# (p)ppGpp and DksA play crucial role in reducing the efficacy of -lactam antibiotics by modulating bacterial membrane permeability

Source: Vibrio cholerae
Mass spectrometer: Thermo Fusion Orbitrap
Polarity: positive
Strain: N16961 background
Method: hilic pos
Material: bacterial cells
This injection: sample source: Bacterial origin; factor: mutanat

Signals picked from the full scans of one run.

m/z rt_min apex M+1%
342.1521 4.97 2.3e4 -
397.9849 4.97 2.3e4 -
527.8787 4.97 1.6e4 -
323.0521 4.97 1.5e4 -
244.1114 4.97 1.5e4 -
515.9933 4.97 1.5e4 -
189.0870 4.97 1.2e4 -
348.8190 4.97 6.7e3 -
184.0466 4.97 5.6e3 -
289.2374 4.97 5.6e3 -
695.7126 4.97 5.4e3 -
438.3791 4.97 4.9e3 -
184.1332 5.00 3.8e4 -
346.2226 5.00 9.2e3 -
396.9910 5.00 6.8e3 -
131.0816 5.00 5.3e3 -
839.2887 5.00 5.3e3 -
243.1829 5.03 3.1e4 -
203.1390 5.03 1.5e4 -
691.5106 5.03 7.1e3 -
903.4287 5.03 5.6e3 -
574.6114 5.03 4.8e3 -
146.1176 5.06 2.2e4 -
564.4807 5.06 5.0e3 -
242.2842 5.09 2.0e4 -
392.6520 5.09 1.7e4 -
618.4443 5.09 1.5e4 -
864.5279 5.09 1.1e4 -
558.4885 5.09 9.2e3 -
636.4157 5.09 6.2e3 -
992.1022 5.09 4.8e3 -
922.3608 5.09 4.6e3 -
438.6313 5.09 4.4e3 -
432.2382 5.12 6.5e4 34
340.7460 5.12 6.3e4 -
473.2648 5.12 4.6e4 -
415.2116 5.12 4.1e4 24
796.7847 5.12 2.9e4 -
775.8547 5.12 2.9e4 -
453.1675 5.12 2.7e4 -
754.9257 5.12 2.6e4 -
794.7876 5.12 2.2e4 -
773.8581 5.12 2.0e4 -
817.7141 5.12 2.0e4 -
777.8524 5.12 1.9e4 -
798.7817 5.12 1.8e4 -
800.7787 5.12 1.3e4 -
733.9964 5.12 1.3e4 -
758.9198 5.12 1.3e4 -
782.8076 5.12 1.3e4 -
820.6721 5.12 1.2e4 -
771.8611 5.12 1.2e4 -
866.5250 5.12 1.1e4 -
239.2118 5.12 1.1e4 -
174.1489 5.12 1.1e4 -
415.2190 5.12 8.7e3 -
175.0017 5.12 8.5e3 -
826.6635 5.12 8.4e3 -
842.6376 5.12 7.7e3 -
125.1074 5.12 7.3e3 -
884.4967 5.12 7.0e3 -
540.5173 5.12 5.7e3 -
266.7530 5.12 5.3e3 -
889.4516 5.12 4.7e3 -
360.2130 5.15 2.2e4 -
322.7140 5.15 2.1e4 -
194.1023 5.15 2.0e4 -
840.6404 5.15 1.3e4 -
398.6440 5.15 1.2e4 -
843.5986 5.15 1.1e4 -
316.3092 5.15 1.1e4 -
189.8900 5.15 1.0e4 -
304.7428 5.15 1.0e4 -
100.1122 5.15 1.0e4 -
841.6012 5.15 9.5e3 -
562.4831 5.15 8.7e3 -
448.5883 5.15 8.3e3 -
167.1179 5.15 8.2e3 -
862.5308 5.15 8.2e3 -
857.5755 5.15 8.1e3 -
446.5910 5.15 7.6e3 -
863.5667 5.15 7.6e3 -
883.4603 5.15 7.0e3 -
450.6107 5.15 6.9e3 -
887.4545 5.15 6.9e3 -
282.2792 5.15 5.9e3 -
423.6658 5.15 5.7e3 -
432.6140 5.15 5.7e3 -
906.3867 5.15 5.6e3 -
829.6220 5.15 5.2e3 -
892.4102 5.15 5.0e3 -
632.4210 5.15 5.0e3 -
927.3160 5.15 4.5e3 -
855.5784 5.15 4.3e3 -
394.6492 5.18 2.9e4 -
115.0867 5.18 2.0e4 -
466.5846 5.18 1.2e4 -
528.5378 5.18 1.0e4 -
602.4704 5.18 8.2e3 -
166.1074 5.18 8.1e3 -
